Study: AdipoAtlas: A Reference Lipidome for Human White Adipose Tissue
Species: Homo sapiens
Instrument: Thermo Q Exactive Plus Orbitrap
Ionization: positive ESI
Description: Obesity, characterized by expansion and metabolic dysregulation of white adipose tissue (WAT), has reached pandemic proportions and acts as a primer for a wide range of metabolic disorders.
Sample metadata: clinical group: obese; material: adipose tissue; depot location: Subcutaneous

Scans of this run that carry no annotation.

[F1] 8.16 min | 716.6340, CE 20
	[57.0342,146]
	[59.0501,925]
	[73.0292,113]
	[87.0447,120]
	[89.0605,172]
	[99.0811,91]
	[101.0602,999]
	[101.0967,113]
	[103.0758,71]
	[115.0756,179]
	[117.0913,526]
	[133.0859,230]
	[153.1006,71]
	[161.1186,81]
	[175.1330,278]
	[177.1119,105]
	[184.0732,889]
	[233.1746,199]
	[234.0689,75]
	[329.9823,62]
	[339.2900,235]
	[378.2728,67]
	[496.2761,61]
	[503.3060,102]
	[553.5089,88]
	[590.1227,69]
	[620.5765,69]

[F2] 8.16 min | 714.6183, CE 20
	[59.0501,530]
	[87.0446,76]
	[93.9788,68]
	[115.0756,89]
	[117.0913,234]
	[133.0860,108]
	[175.1331,208]
	[185.0808,199]
	[213.1134,130]
	[233.1739,89]
	[294.0119,71]
	[307.1648,71]
	[313.2741,139]
	[441.3204,788]
	[455.3374,84]
	[469.3560,90]
	[551.5034,999]
	[608.9804,87]
	[633.7915,69]

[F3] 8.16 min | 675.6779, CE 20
	[54.0114,44]
	[57.0344,188]
	[59.0500,999]
	[60.0533,82]
	[87.0448,57]
	[89.0605,47]
	[99.0808,50]
	[101.0965,145]
	[108.0862,51]
	[115.0755,160]
	[115.0870,81]
	[117.0914,707]
	[118.0941,53]
	[129.1022,333]
	[133.0862,70]
	[137.1073,59]
	[155.0816,48]
	[161.1340,43]
	[175.1327,388]
	[176.1352,61]
	[215.1609,41]
	[227.1985,45]
	[233.1757,231]
	[291.2169,77]
	[292.2198,41]
	[349.2563,43]
	[375.3376,87]
	[379.3304,49]
	[393.3473,654]
	[411.3587,345]
	[442.1765,50]
	[452.4116,231]
	[453.4135,442]

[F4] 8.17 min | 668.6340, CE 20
	[57.0344,194]
	[59.0500,999]
	[63.8999,78]
	[87.0446,167]
	[99.0809,139]
	[101.0964,132]
	[115.0753,137]
	[117.0913,619]
	[133.0856,93]
	[175.1331,270]
	[185.1169,105]
	[199.1331,342]
	[215.1280,254]
	[233.1750,176]
	[283.2654,143]
	[291.2149,130]
	[311.2944,187]
	[331.1280,96]
	[369.3018,148]
	[409.3305,123]
	[668.6265,151]

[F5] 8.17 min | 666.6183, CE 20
	[51.9795,45]
	[57.0345,129]
	[59.0500,999]
	[71.0722,187]
	[71.0770,733]
	[74.8728,49]
	[87.0447,85]
	[89.0602,74]
	[93.8926,49]
	[99.0811,64]
	[101.0966,71]
	[115.0755,150]
	[116.0792,55]
	[117.0914,731]
	[118.0944,88]
	[133.0857,60]
	[146.1123,53]
	[155.1482,49]
	[175.1328,406]
	[176.1360,83]
	[228.1209,48]
	[233.1751,151]
	[311.2939,148]
	[327.0980,53]
	[458.8068,50]
	[496.2691,80]
	[497.2727,179]
	[498.2750,163]
	[508.5791,50]
	[553.3384,333]
	[554.3391,555]
	[601.4349,69]
	[609.4008,156]
	[610.2241,57]
	[610.4003,544]
	[629.2434,50]

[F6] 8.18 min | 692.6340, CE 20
	[57.0344,159]
	[59.0500,999]
	[73.0294,486]
	[87.0446,340]
	[89.0602,278]
	[117.0911,681]
	[133.0860,351]
	[175.1331,397]
	[177.1114,158]
	[184.0739,327]
	[205.1070,146]
	[233.1745,205]
	[254.9323,124]
	[267.8389,133]
	[277.2168,168]
	[427.9841,143]
	[464.4329,164]

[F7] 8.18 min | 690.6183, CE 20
	[57.0344,170]
	[59.0500,999]
	[73.0291,110]
	[87.0448,96]
	[89.0602,117]
	[99.0808,138]
	[101.0965,136]
	[108.0864,114]
	[109.0755,83]
	[115.0755,245]
	[117.0913,709]
	[118.0583,61]
	[133.0859,87]
	[157.1228,73]
	[171.1384,160]
	[175.1179,69]
	[175.1325,382]
	[177.1121,133]
	[184.0730,301]
	[233.1743,257]
	[264.2021,57]
	[283.2619,199]
	[311.2940,79]
	[393.3481,81]
	[394.3514,140]
	[411.3540,82]
	[423.9890,63]
	[452.4067,119]
	[638.6753,58]

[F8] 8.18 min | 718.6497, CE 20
	[59.0500,104]
	[117.0913,55]
	[184.0734,999]

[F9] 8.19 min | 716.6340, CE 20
	[57.0344,109]
	[59.0500,999]
	[87.0446,67]
	[89.0604,207]
	[99.0812,84]
	[101.0601,893]
	[101.0963,74]
	[103.0395,79]
	[115.0758,140]
	[117.0913,666]
	[124.0808,69]
	[133.0861,194]
	[146.0940,88]
	[169.9433,67]
	[175.1335,298]
	[177.1127,131]
	[184.0732,652]
	[221.1359,63]
	[233.1752,222]
	[339.2894,178]
	[450.1654,71]

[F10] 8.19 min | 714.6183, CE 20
	[57.0344,116]
	[59.0500,425]
	[87.0451,78]
	[101.0599,74]
	[101.0962,71]
	[106.9849,56]
	[115.0756,77]
	[117.0916,262]
	[125.0893,57]
	[175.1328,185]
	[185.0810,317]
	[233.1749,113]
	[237.7356,56]
	[313.2748,142]
	[441.3207,759]
	[551.5031,999]
	[620.1384,62]
	[624.7028,59]
	[686.2892,62]

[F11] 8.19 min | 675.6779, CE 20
	[57.0344,113]
	[59.0500,999]
	[87.0446,88]
	[89.0607,51]
	[99.0811,99]
	[101.0965,96]
	[102.0999,47]
	[115.0756,187]
	[115.0870,83]
	[117.0912,595]
	[118.0947,86]
	[129.1023,418]
	[133.0854,41]
	[157.1223,42]
	[166.1276,40]
	[175.1326,295]
	[176.1362,58]
	[233.1745,224]
	[265.2509,45]
	[291.2143,47]
	[373.3036,51]
	[375.3404,64]
	[379.3290,63]
	[393.3478,732]
	[411.3584,407]
	[452.4091,144]
	[453.4113,379]

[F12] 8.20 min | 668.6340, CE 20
	[57.0345,145]
	[59.0501,999]
	[60.0564,136]
	[82.8977,110]
	[110.0039,117]
	[115.0755,166]
	[117.0909,562]
	[133.0859,150]
	[175.1332,280]
	[199.1325,455]
	[215.1272,338]
	[221.8593,124]
	[233.1747,187]
	[320.2651,124]
	[322.2532,109]
	[369.3004,203]
	[395.3140,152]
	[409.3289,201]
	[563.5027,122]

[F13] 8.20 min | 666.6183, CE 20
	[57.0343,82]
	[57.0687,43]
	[59.0500,999]
	[81.0705,45]
	[87.0449,60]
	[89.0600,72]
	[99.0810,49]
	[115.0757,116]
	[117.0913,682]
	[118.0945,123]
	[124.0803,46]
	[128.8412,41]
	[132.1266,47]
	[133.0861,51]
	[157.1219,63]
	[175.1200,57]
	[175.1328,343]
	[176.1360,75]
	[233.1735,209]
	[244.2847,46]
	[311.2933,148]
	[497.2695,145]
	[498.2742,109]
	[553.3380,293]
	[554.3388,413]
	[609.3969,56]
	[610.4011,520]

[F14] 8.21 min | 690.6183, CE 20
	[50.9461,61]
	[57.0344,191]
	[59.0500,999]
	[71.0864,58]
	[86.0970,86]
	[87.0446,193]
	[89.0600,81]
	[99.0807,74]
	[101.0964,103]
	[108.0864,133]
	[115.0758,239]
	[117.0912,609]
	[124.0809,70]
	[129.1024,143]
	[133.0860,173]
	[171.1374,161]
	[175.1331,334]
	[176.1351,98]
	[177.1118,69]
	[184.0732,183]
	[204.1516,68]
	[228.9352,75]
	[233.1741,226]
	[283.2627,304]
	[291.2175,85]
	[311.2940,211]
	[393.3471,86]
	[394.3488,71]
	[451.7025,65]
	[452.4089,114]
	[634.6425,79]

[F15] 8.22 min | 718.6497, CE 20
	[59.0500,106]
	[117.0912,58]
	[184.0733,999]

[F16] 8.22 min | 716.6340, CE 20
	[59.0500,875]
	[73.0292,78]
	[87.0448,101]
	[89.0603,168]
	[99.0806,103]
	[101.0601,999]
	[101.0967,73]
	[103.0755,106]
	[115.0753,121]
	[117.0913,527]
	[133.0857,278]
	[168.1067,72]
	[173.1186,60]
	[175.1155,124]
	[175.1329,318]
	[184.0735,737]
	[190.1196,62]
	[213.9778,58]
	[233.1752,186]
	[263.0294,58]
	[313.2751,63]
	[322.0787,63]
	[339.2896,145]
	[442.3320,69]
	[464.0014,66]
	[553.5113,117]
	[575.4968,81]
	[690.8926,77]

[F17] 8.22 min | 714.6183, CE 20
	[59.0500,426]
	[73.0289,52]
	[82.9456,48]
	[90.9773,58]
	[101.0602,112]
	[105.9075,48]
	[109.0775,48]
	[115.0756,104]
	[117.0911,226]
	[137.8555,52]
	[157.1223,103]
	[175.1326,138]
	[185.0810,280]
	[233.1748,100]
	[313.2734,198]
	[339.2861,48]
	[428.7338,51]
	[441.3212,743]
	[551.5040,999]

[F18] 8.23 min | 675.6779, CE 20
	[57.0345,148]
	[59.0500,999]
	[87.0449,146]
	[89.0602,58]
	[99.0809,73]
	[101.0966,99]
	[108.0865,78]
	[115.0757,235]
	[115.0868,67]
	[117.0914,830]
	[118.0951,72]
	[129.1024,502]
	[133.0858,80]
	[137.1067,48]
	[175.1331,443]
	[184.0744,52]
	[233.1749,272]
	[234.1761,58]
	[291.2165,63]
	[330.7090,44]
	[349.2583,75]
	[379.3263,60]
	[393.2133,51]
	[393.3470,905]
	[411.3577,518]
	[452.4105,129]
	[453.4153,264]
	[510.8357,48]
	[660.8306,50]

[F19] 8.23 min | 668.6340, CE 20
	[57.0345,251]
	[59.0500,999]
	[73.0294,117]
	[89.0602,226]
	[99.0811,210]
	[115.0759,144]
	[117.0908,563]
	[133.0857,114]
	[175.1329,445]
	[197.0906,141]
	[199.1328,395]
	[215.1280,153]
	[233.1747,180]
	[265.0463,117]
	[369.2995,248]
	[668.6242,164]

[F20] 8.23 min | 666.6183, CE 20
	[57.0344,92]
	[59.0500,999]
	[99.0809,70]
	[101.0964,64]
	[115.0756,157]
	[117.0913,564]
	[118.0950,51]
	[175.1326,244]
	[177.1118,46]
	[233.1749,156]
	[234.1767,79]
	[291.2158,50]
	[311.2950,117]
	[407.3025,47]
	[426.9895,55]
	[497.2713,142]
	[498.2746,105]
	[552.3332,59]
	[553.3352,233]
	[554.3378,431]
	[584.8036,41]
	[609.3976,123]
	[610.4023,405]

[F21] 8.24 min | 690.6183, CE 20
	[57.0344,137]
	[59.0500,999]
	[71.0736,484]
	[71.0781,479]
	[71.0809,95]
	[87.0448,155]
	[89.0600,143]
	[99.0812,132]
	[101.0967,68]
	[106.9209,55]
	[108.0865,90]
	[115.0758,227]
	[117.0913,614]
	[129.1023,132]
	[133.0858,141]
	[157.1228,57]
	[166.1273,59]
	[171.1377,200]
	[175.1325,274]
	[177.1122,93]
	[184.0731,217]
	[186.1297,50]
	[195.1481,100]
	[223.8181,54]
	[233.1752,259]
	[283.2633,231]
	[291.2165,134]
	[291.7273,51]
	[311.2939,266]
	[353.4016,52]
	[393.3475,64]
	[394.3478,118]
	[411.3541,98]
	[412.3581,87]
	[452.4076,95]
	[669.1597,59]

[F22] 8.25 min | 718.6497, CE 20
	[59.0500,108]
	[117.0913,63]
	[184.0733,999]

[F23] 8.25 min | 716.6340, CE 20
	[57.0345,145]
	[59.0500,720]
	[87.0453,85]
	[89.0604,175]
	[101.0602,999]
	[115.0758,140]
	[117.0913,463]
	[120.9079,52]
	[124.0804,56]
	[133.0859,227]
	[146.0936,70]
	[175.1324,291]
	[177.1119,109]
	[184.0732,538]
	[190.1196,68]
	[233.1752,195]
	[249.7248,57]
	[291.2132,65]
	[402.8344,69]
	[443.3219,66]
	[503.3082,73]
	[575.5023,78]

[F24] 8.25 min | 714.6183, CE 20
	[57.0343,106]
	[59.0500,538]
	[87.0446,80]
	[89.0602,87]
	[101.0602,168]
	[108.0861,60]
	[115.0751,68]
	[117.0912,318]
	[157.1238,81]
	[175.1328,116]
	[182.9700,61]
	[185.0806,455]
	[233.1740,126]
	[234.1759,59]
	[301.2477,59]
	[313.2737,146]
	[441.3210,999]
	[441.3781,91]
	[455.3377,74]
	[551.5027,993]
	[623.1813,69]

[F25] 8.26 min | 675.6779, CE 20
	[57.0344,144]
	[59.0500,999]
	[73.0292,50]
	[87.0449,53]
	[99.0805,88]
	[101.0966,88]
	[108.0862,58]
	[115.0757,198]
	[115.0871,47]
	[117.0913,678]
	[118.0945,88]
	[129.1024,349]
	[133.0861,76]
	[137.1067,60]
	[155.0818,61]
	[157.1224,49]
	[175.1328,393]
	[184.0729,63]
	[233.1748,212]
	[291.2180,61]
	[375.3372,64]
	[393.3470,831]
	[411.3581,437]
	[452.4098,123]
	[453.4130,209]

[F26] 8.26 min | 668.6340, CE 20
	[57.0343,226]
	[59.0500,999]
	[80.9483,144]
	[87.0446,348]
	[89.0603,133]
	[115.0756,245]
	[117.0913,731]
	[119.0501,126]
	[175.1331,334]
	[199.1325,434]
	[215.1271,392]
	[233.1743,234]
	[311.2941,151]
	[409.3293,188]
	[563.4983,155]

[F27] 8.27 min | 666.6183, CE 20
	[57.0344,115]
	[59.0500,999]
	[60.0534,48]
	[63.9931,42]
	[73.0292,53]
	[87.0448,49]
	[89.0599,57]
	[101.0965,48]
	[115.0758,117]
	[117.0912,622]
	[118.0953,53]
	[153.0997,54]
	[175.1328,339]
	[176.1375,44]
	[233.1750,196]
	[234.1795,49]
	[311.2942,124]
	[341.7695,51]
	[497.2717,150]
	[498.2726,152]
	[551.5000,54]
	[553.3408,238]
	[554.3404,403]
	[575.6099,44]
	[609.3941,118]
	[610.4000,414]
	[641.3713,55]

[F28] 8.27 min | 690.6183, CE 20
	[57.0344,265]
	[59.0500,999]
	[67.0655,47]
	[87.0448,98]
	[89.0601,73]
	[94.8980,60]
	[99.0811,51]
	[101.0968,64]
	[108.0861,94]
	[115.0757,176]
	[117.0912,564]
	[129.1025,49]
	[133.0864,75]
	[157.1222,90]
	[166.1276,97]
	[168.1069,51]
	[171.1379,210]
	[175.1324,308]
	[177.1124,72]
	[184.0731,175]
	[233.1747,208]
	[265.2361,52]
	[283.2640,220]
	[291.2173,72]
	[311.2946,359]
	[349.2548,53]
	[393.3465,110]
	[394.3500,110]
	[452.4088,105]

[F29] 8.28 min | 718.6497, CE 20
	[59.0500,122]
	[117.0913,64]
	[184.0733,999]

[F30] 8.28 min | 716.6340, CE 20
	[57.0344,70]
	[59.0500,715]
	[59.9147,67]
	[73.0293,136]
	[75.9614,67]
	[87.0447,104]
	[89.0606,91]
	[101.0602,999]
	[101.0963,102]
	[115.0752,82]
	[117.0909,507]
	[133.0861,232]
	[157.1228,75]
	[159.1013,76]
	[175.1328,215]
	[177.1126,110]
	[184.0735,554]
	[233.1748,278]
	[339.2899,100]
	[378.1357,73]
	[687.6174,74]
